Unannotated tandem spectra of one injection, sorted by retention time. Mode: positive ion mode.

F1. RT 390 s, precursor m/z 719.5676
85.0972:13.9 97.1006:12.2 125.0046:12.6 142.9554:13.7 184.0740:100.0 185.0811:24.6 223.9111:12.8 247.0972:13.0 252.2831:12.6 265.1772:12.2 298.8305:12.8 324.1409:12.4 380.9455:12.6 429.1832:13.9 441.0180:12.0 577.5205:22.4 578.5176:20.9 606.5418:13.7

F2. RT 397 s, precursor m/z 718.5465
109.0990:16.8 149.1335:11.2 164.9186:10.6 184.0730:100.0 245.1387:11.6 303.2034:10.8 307.9360:13.1 308.2898:11.4 339.2875:11.8 351.2544:11.2 354.9973:15.5 372.1700:10.8 407.6919:11.8 409.3193:12.5 519.5129:11.2 527.0338:12.3 577.5186:28.7 578.5256:17.5

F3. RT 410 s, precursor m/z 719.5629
107.0840:8.3 125.1312:7.0 181.1656:7.1 184.0732:100.0 185.0764:11.4 227.2009:10.2 285.0150:7.0 308.9309:7.0 321.1486:6.7 339.2947:7.3 367.1404:8.7 391.2449:6.9 435.2924:6.9 515.1453:7.5 535.4731:6.8 577.5198:21.3 578.5408:13.2 579.5322:6.7

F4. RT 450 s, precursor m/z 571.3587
47.9136:4.6 145.0662:3.8 149.0229:100.0 150.0267:6.5 157.0972:4.3 184.0745:4.2 205.0861:27.2 232.0986:5.1 277.2071:3.9 279.1594:18.9 289.2080:5.7 291.1957:7.6 293.1589:4.6 293.2091:15.2 295.1336:5.1 301.1392:35.0 301.1936:4.2 302.1467:5.9

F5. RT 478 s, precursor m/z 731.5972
184.0737:100.0 247.2442:10.2 308.3271:6.9 337.2710:17.5 339.2888:19.7 340.2986:8.1 361.1513:7.7 363.2517:6.6 364.2500:6.8 370.1445:6.6 391.2728:7.0 393.2940:7.1 586.5447:7.3 589.5560:9.1 590.5479:8.7 591.5381:9.6 591.5742:11.3 592.5846:8.8

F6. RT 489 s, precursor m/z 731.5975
184.0727:100.0 185.0744:8.6 205.1277:4.6 289.2892:4.5 307.3533:4.5 321.2087:6.2 337.2719:9.8 339.2867:19.0 339.7485:4.7 340.2922:13.7 347.2604:5.6 376.2146:5.3 405.2949:6.0 590.5592:5.6 591.5625:7.8 633.4522:11.1 634.4510:5.0 729.5606:4.8

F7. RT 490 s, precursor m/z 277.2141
91.0587:18.3 93.0690:13.7 109.1031:14.6 120.0887:11.9 122.0748:9.8 138.0777:14.4 149.0225:100.0 149.0607:11.7 151.1160:11.7 157.0999:12.9 159.1170:12.1 175.0982:13.5 190.0833:9.0 201.0515:10.8 205.0994:11.2 243.1136:12.1 260.1320:14.2 263.1061:10.0

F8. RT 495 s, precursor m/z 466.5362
95.0857:11.8 125.0890:14.0 140.0704:37.9 151.0575:16.4 151.9922:14.2 171.0242:12.9 185.0741:11.8 209.1964:16.0 227.0332:13.3 228.1307:12.3 231.0463:12.0 242.2900:12.9 245.0454:13.1 247.1659:13.6 248.2171:13.8 356.0355:15.3 464.3001:12.0 466.5314:100.0

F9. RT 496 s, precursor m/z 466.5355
85.1010:15.6 91.0551:17.7 98.9844:14.3 121.0625:12.5 139.1124:12.2 149.0659:12.5 166.0901:16.1 242.2780:19.3 254.2796:13.4 265.1678:12.9 268.1933:12.2 270.3232:12.5 321.0139:14.5 321.2365:18.4 403.4016:13.6 404.3324:13.4 448.4510:14.5 466.5329:100.0

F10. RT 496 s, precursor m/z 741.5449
120.9674:20.3 164.0064:23.5 183.1889:15.3 184.0735:100.0 185.0807:13.0 186.0763:17.0 204.0870:15.5 264.2690:20.2 313.2700:25.6 558.4858:28.7 599.5045:35.1 600.5059:41.2 603.5341:58.4 604.5364:26.4 605.5463:26.6 616.6035:12.5 682.4800:19.0 683.4971:13.0

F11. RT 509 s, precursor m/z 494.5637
121.0620:9.9 127.0372:10.4 152.9934:10.6 163.1489:9.3 184.0724:9.5 204.8430:9.8 234.1350:9.8 239.1255:8.8 249.1350:8.5 259.9970:9.0 299.2731:9.3 375.8598:11.4 385.8253:9.1 394.1868:8.8 415.1463:10.7 459.4138:9.0 492.5417:9.6 494.5669:100.0

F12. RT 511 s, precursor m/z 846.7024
83.0230:4.2 86.0984:6.1 125.0000:4.6 172.0497:4.3 184.0732:100.0 185.0756:18.2 186.0784:5.6 264.2679:8.4 282.2863:8.7 292.3062:4.2 366.1352:9.3 560.5006:4.4 661.6113:11.7 662.6103:13.0 666.6364:7.7 684.6523:10.9 685.6473:4.6 844.6766:5.1

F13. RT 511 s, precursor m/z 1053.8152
196.0656:11.1 381.2903:15.2 403.8078:12.0 520.4937:10.7 530.5185:11.8 612.3511:10.9 631.7602:15.2 666.0944:10.2 666.4763:17.0 667.4665:10.2 717.3784:10.9 725.5524:100.0 726.5570:64.7 727.5551:12.9 762.4740:12.2 769.5932:11.3 770.5917:11.1 784.6489:12.6

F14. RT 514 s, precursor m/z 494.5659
93.0709:10.9 110.0707:9.5 125.0134:7.4 141.0767:8.2 184.0699:10.3 219.0594:8.5 227.1799:9.2 242.2744:8.2 270.3063:8.8 275.2374:8.2 298.2430:10.3 299.2806:7.9 311.9254:8.7 329.0983:9.8 380.2395:7.7 467.8380:8.1 478.2137:7.6 494.5683:100.0

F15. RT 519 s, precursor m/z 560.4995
109.1051:10.4 140.0641:8.8 151.0378:10.3 184.0762:9.8 187.0315:9.0 187.1049:8.5 207.1713:9.3 207.2171:10.6 215.0879:8.0 265.2367:9.3 286.3116:10.4 309.2378:12.4 339.2908:10.9 446.2803:8.6 448.3487:8.8 512.2344:8.5 543.4973:12.1 560.5012:100.0

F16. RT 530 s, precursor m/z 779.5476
146.9843:17.2 147.0529:12.7 157.0997:12.5 184.0728:100.0 185.0737:12.9 202.1068:12.7 204.0883:13.0 230.1464:13.9 337.2735:20.9 350.2673:12.2 366.1389:14.3 520.5046:14.6 634.5859:13.9 637.5488:19.0 682.6744:12.0 723.5054:12.0 775.6021:11.8 779.5372:30.6

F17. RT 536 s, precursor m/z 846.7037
123.1181:4.9 125.0000:5.5 138.0544:5.1 155.0090:7.4 184.0737:100.0 185.0793:5.9 186.0798:8.5 204.0861:8.8 264.2709:7.0 316.7076:4.9 560.5054:16.4 645.6299:5.3 661.6187:15.3 662.6146:6.5 666.6381:6.8 667.6403:6.1 788.6046:5.5 844.6896:5.2

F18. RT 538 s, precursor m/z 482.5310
83.0848:8.2 177.1217:7.6 187.0617:8.7 204.1272:7.6 229.2702:9.7 241.0725:8.9 254.2839:23.5 258.2848:9.8 282.3092:11.8 286.3065:7.8 298.2775:11.2 303.2624:8.9 314.1343:7.5 464.5237:13.2 465.5207:15.4 469.3918:8.0 480.5471:36.3 482.5295:100.0

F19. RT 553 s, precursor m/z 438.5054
102.0917:7.4 104.1243:7.9 109.1022:9.3 124.0863:9.4 149.1314:10.7 157.0878:9.3 161.1498:12.1 169.1113:7.2 202.0708:9.7 228.1882:8.3 271.0787:8.6 279.1165:9.0 305.2565:9.0 315.2736:10.4 349.9225:7.4 350.1903:8.2 361.3821:9.3 438.5030:100.0

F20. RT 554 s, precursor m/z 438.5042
50.9519:10.1 123.0809:10.3 133.0994:11.5 140.0660:13.8 145.1050:10.1 147.1162:11.5 185.0961:10.1 193.1960:10.5 202.1528:12.5 215.2577:14.0 225.2401:12.1 242.2811:9.9 251.1985:9.9 288.2228:10.5 291.2274:12.1 387.0500:11.5 422.4622:12.3 438.5034:100.0

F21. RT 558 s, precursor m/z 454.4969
93.0672:13.5 95.0820:14.1 99.0793:15.4 107.0533:13.3 109.1033:13.1 121.0647:14.5 132.0990:26.7 137.0428:13.9 147.1185:17.0 149.0197:14.1 184.0697:13.3 226.2509:19.2 275.1257:13.3 288.2530:13.7 352.3548:16.8 436.3845:13.7 436.4861:16.2 454.4967:100.0

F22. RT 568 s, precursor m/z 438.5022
45.0382:6.3 109.0990:7.3 113.0669:7.3 119.0476:7.2 139.0793:6.5 191.1015:7.5 200.1169:9.0 207.1314:7.0 211.1329:8.6 269.2550:6.8 270.3179:12.6 280.3095:6.9 291.2233:7.9 307.1935:7.0 364.2629:7.3 369.3224:8.1 401.3673:6.6 438.5043:100.0

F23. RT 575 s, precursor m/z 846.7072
168.0681:4.0 170.0583:3.7 184.0730:100.0 185.0746:7.8 264.2656:8.4 438.5082:4.7 466.5241:4.7 478.3394:4.8 522.5995:4.3 646.6480:3.7 648.6368:4.6 661.6116:10.0 666.6347:10.9 667.6455:4.8 684.6487:10.3 843.7079:4.4 844.6167:4.0 844.6913:6.3

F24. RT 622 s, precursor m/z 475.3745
97.0616:74.1 116.0543:62.4 137.0150:62.4 145.1026:69.4 233.2213:65.9 241.1901:94.2 286.3057:63.5 295.8214:69.4 322.2402:70.6 363.3612:74.1 387.3081:65.9 391.3283:62.4 427.6628:63.5 429.3697:90.6 472.4032:67.1 473.2922:100.0 473.3673:62.4 475.3705:92.9

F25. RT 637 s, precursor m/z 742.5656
95.0869:3.6 146.9818:4.0 184.0731:100.0 184.1177:3.8 185.0759:3.9 325.2785:4.2 361.2755:4.8 494.5568:3.7 599.5243:4.3 601.5221:10.4 601.5618:4.9 602.5266:6.5 603.5337:27.5 604.5336:15.3 605.5499:20.0 683.5000:5.5 740.6755:4.5 742.5682:8.6

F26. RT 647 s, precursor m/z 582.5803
95.0848:16.5 101.0697:41.7 177.1667:14.4 247.1657:14.8 252.2672:32.8 264.2690:100.0 265.2645:16.5 282.2817:15.4 298.3075:41.9 300.2854:21.1 311.2931:31.3 316.3177:15.2 485.4304:16.1 536.5767:29.6 537.5797:18.8 538.6130:15.0 580.5701:20.1 582.5756:46.5

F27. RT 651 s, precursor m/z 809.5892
86.0953:4.8 124.0885:6.0 124.9986:4.3 146.9827:14.8 184.0733:100.0 185.0758:7.0 203.1770:3.1 207.9960:6.1 443.2575:3.2 494.5705:4.4 623.4993:3.3 625.5178:8.6 627.5272:3.3 749.5089:5.6 750.5034:3.4 806.4922:3.3 806.5809:4.1 809.5798:19.6

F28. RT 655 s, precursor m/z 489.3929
95.0840:58.5 97.0772:46.6 119.0868:61.0 124.0907:51.7 161.1321:67.8 189.1284:59.3 190.1111:50.8 243.0738:49.1 253.2536:55.1 284.2945:51.7 362.3425:60.2 381.1516:47.5 445.4018:79.6 447.3912:49.1 487.3699:66.9 487.4152:94.1 487.5079:66.9 489.3912:100.0

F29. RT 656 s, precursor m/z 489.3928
81.0179:32.5 128.0750:33.0 131.8663:35.1 137.0826:33.5 139.1125:27.2 146.9668:42.9 202.1416:26.7 207.1234:33.0 212.9977:28.8 239.1326:30.4 253.2159:28.8 374.1294:29.3 445.3964:27.8 471.3690:27.2 487.3647:100.0 487.4089:90.0 487.5116:40.8 489.3931:46.6

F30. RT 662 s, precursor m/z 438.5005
88.0731:22.7 107.0674:9.4 131.0317:10.5 167.1391:9.5 175.1139:10.9 179.1963:10.9 183.2154:12.8 186.1843:15.3 214.2136:10.0 227.2067:9.2 228.2386:9.5 240.2796:12.3 242.2472:27.1 261.1974:9.2 361.3434:10.4 388.9440:9.2 390.2898:10.2 438.5027:100.0

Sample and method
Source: Homo sapiens sputum microbiota with fermented food microbes
Instrument: maXis
Material: cystic fibrosis sputum
Treatment: co-culture with fermented food FF12
Data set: CF Sputum vs. Food
